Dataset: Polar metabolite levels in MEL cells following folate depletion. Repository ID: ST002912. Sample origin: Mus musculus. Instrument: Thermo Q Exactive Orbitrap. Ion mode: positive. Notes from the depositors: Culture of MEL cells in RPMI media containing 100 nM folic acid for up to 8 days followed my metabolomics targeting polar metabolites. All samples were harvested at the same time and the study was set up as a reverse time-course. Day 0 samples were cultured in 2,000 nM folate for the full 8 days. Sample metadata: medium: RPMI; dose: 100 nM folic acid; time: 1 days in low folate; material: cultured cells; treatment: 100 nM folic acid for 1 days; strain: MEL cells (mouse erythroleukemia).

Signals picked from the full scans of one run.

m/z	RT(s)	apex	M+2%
139.018	274	7.2e4	-
173.128	274	7.1e4	-
217.082	274	6.1e4	-
276.195	277	5.2e5	-
210.134	277	4.0e5	-
353.120	277	3.5e5	-
146.118	277	1.9e5	-
245.026	277	1.0e5	-
316.150	277	9.0e4	-
163.133	277	7.7e4	-
112.076	277	7.1e4	-
184.097	277	6.7e4	-
368.153	277	6.0e4	-
253.979	277	5.8e4	-
193.159	277	5.8e4	-
257.152	277	5.6e4	-
221.115	277	5.6e4	-
290.153	277	5.0e5	-
326.146	277	6.1e4	-
166.072	278	7.1e5	-
267.008	278	2.9e5	-
200.164	278	2.2e5	-
116.079	278	1.1e5	-
282.982	278	7.9e4	-
137.046	278	6.9e4	-
125.107	278	6.4e4	-
246.114	278	6.4e4	-
775.639	278	6.3e4	-
267.195	278	5.9e4	-
118.082	280	2.6e5	-
139.067	280	2.4e5	-
240.071	280	1.8e5	-
222.149	280	1.4e5	-
250.956	280	7.0e4	-
286.139	280	6.9e4	-
162.076	280	6.0e4	-
400.243	280	5.9e4	-
281.174	280	5.8e4	-
809.586	280	5.7e4	-
355.216	280	5.7e4	-
114.066	281	1.6e5	-
336.195	281	1.0e5	-
178.972	281	8.5e4	-
171.186	281	6.9e4	-
155.118	281	6.5e4	-
418.048	281	5.6e4	-
162.998	283	2.3e5	-
234.982	283	2.2e5	-
361.173	283	1.9e5	-
117.089	283	1.8e5	-
311.148	283	1.3e5	-
236.164	283	1.2e5	-
328.173	283	1.2e5	-
70.065	283	8.4e4	-
550.629	283	5.9e4	-
193.083	284	1.6e5	-
91.743	284	5.8e4	-
180.102	284	5.6e4	-
148.025	286	8.7e4	-
179.128	286	6.7e4	-
200.128	286	6.2e4	-
299.118	286	6.2e4	-
328.212	286	5.6e4	-
334.113	287	3.5e5	-
289.055	287	3.1e5	-
357.249	287	2.8e5	-
73.076	287	2.7e5	-
202.107	287	1.8e5	-
112.087	287	1.7e5	-
176.104	287	1.3e5	-
183.168	287	1.1e5	-
267.077	287	1.0e5	-
308.091	287	9.4e4	-
720.586	287	7.8e4	-
421.335	287	7.7e4	-
228.142	287	7.5e4	-
291.157	287	7.4e4	-
731.541	287	7.2e4	-
297.169	287	6.0e4	-
258.074	287	5.6e4	-
368.153	287	5.6e4	-
143.154	289	4.5e5	-
708.512	289	3.1e5	-
229.154	289	2.2e5	-
175.116	289	1.8e5	-
227.085	289	1.2e5	-
814.631	289	8.5e4	-
707.541	289	8.3e4	-
648.462	289	7.3e4	-
238.180	289	7.3e4	-
810.597	289	6.4e4	-
272.138	289	6.4e4	-
752.515	289	6.3e4	-
614.483	289	5.9e4	-
227.139	290	4.3e5	-
103.054	290	1.3e5	-
391.219	290	1.1e5	-
211.200	290	8.3e4	-
211.169	290	7.5e4	-
91.743	290	7.3e4	-
170.118	290	6.5e4	-
411.179	290	6.3e4	-
773.588	290	6.3e4	-
346.160	291	1.4e5	-
766.534	291	7.0e4	-
234.145	291	6.6e4	-
420.201	292	8.8e4	-
111.081	293	3.1e5	-
158.090	293	2.7e5	-
140.079	293	2.6e5	-
210.050	293	1.1e5	-
241.059	293	9.3e4	-
253.979	293	6.5e4	-
163.133	293	6.5e4	-
209.154	293	6.1e4	-
373.241	293	6.1e4	-
90.055	293	5.8e4	-
308.185	293	5.8e4	-
359.204	293	5.6e4	-
718.538	293	5.6e4	-
143.081	294	2.5e5	-
220.077	294	2.3e5	-
171.103	294	2.0e5	-
114.073	294	1.1e5	-
184.133	294	7.4e4	-
198.095	294	6.9e4	-
86.060	294	6.0e4	-
257.151	294	5.6e4	-
128.101	296	6.7e5	-
169.084	296	1.7e5	-
174.107	296	1.0e5	-
166.097	296	8.5e4	-
756.552	296	7.2e4	-
167.084	296	7.1e4	-
193.159	296	6.4e4	-
297.058	297	2.2e5	-
149.060	297	1.4e5	-
83.060	297	8.4e4	-
199.116	297	6.2e4	-
275.233	297	6.0e4	-
258.074	297	5.6e4	-
176.107	299	2.7e5	-
166.079	299	1.5e5	-
290.134	299	9.4e4	-
201.087	299	7.5e4	-
176.123	300	1.5e5	-
254.125	302	8.1e5	-
269.135	302	1.8e5	-
257.153	302	6.6e4	-
253.117	302	5.3e5	-
112.087	303	4.1e5	-
122.071	303	3.6e5	-
125.082	303	3.4e5	-
125.071	303	3.3e5	-
170.092	303	1.7e5	-
358.201	303	1.6e5	-
127.087	303	1.6e5	-
207.124	303	1.5e5	-
126.066	303	1.5e5	-
156.077	303	1.3e5	-
83.060	303	1.3e5	-
117.066	303	1.3e5	-
247.166	303	1.1e5	-
344.227	303	8.9e4	-
148.025	303	8.9e4	-
246.134	303	8.5e4	-
252.109	303	6.8e4	-
180.102	303	6.5e4	-
141.066	303	6.1e4	-
471.105	303	5.8e4	-
166.097	304	1.8e5	-
165.113	304	1.6e5	-
335.192	304	1.4e5	-
189.073	304	1.2e5	-
255.128	304	8.7e4	-
242.175	304	6.4e4	-
155.118	304	6.2e4	-
614.483	304	5.9e4	-
270.119	306	3.4e5	-
202.035	306	8.7e4	-
316.211	306	7.7e4	-
305.171	306	5.9e4	-
186.149	307	1.3e5	-
364.136	307	1.2e5	-
163.133	307	7.5e4	-
238.180	307	6.4e4	-
101.071	309	1.4e5	-
155.056	309	1.3e5	-
86.060	309	6.3e4	-
142.086	309	5.6e4	-
139.098	310	5.4e5	-
212.149	310	1.7e5	-
117.139	310	7.7e4	-
190.126	310	6.9e4	-
199.049	310	6.7e4	-
172.097	310	5.9e4	-
160.181	310	5.8e4	-
770.603	310	5.6e4	-
139.018	315	6.6e4	-
228.098	316	8.4e5	-
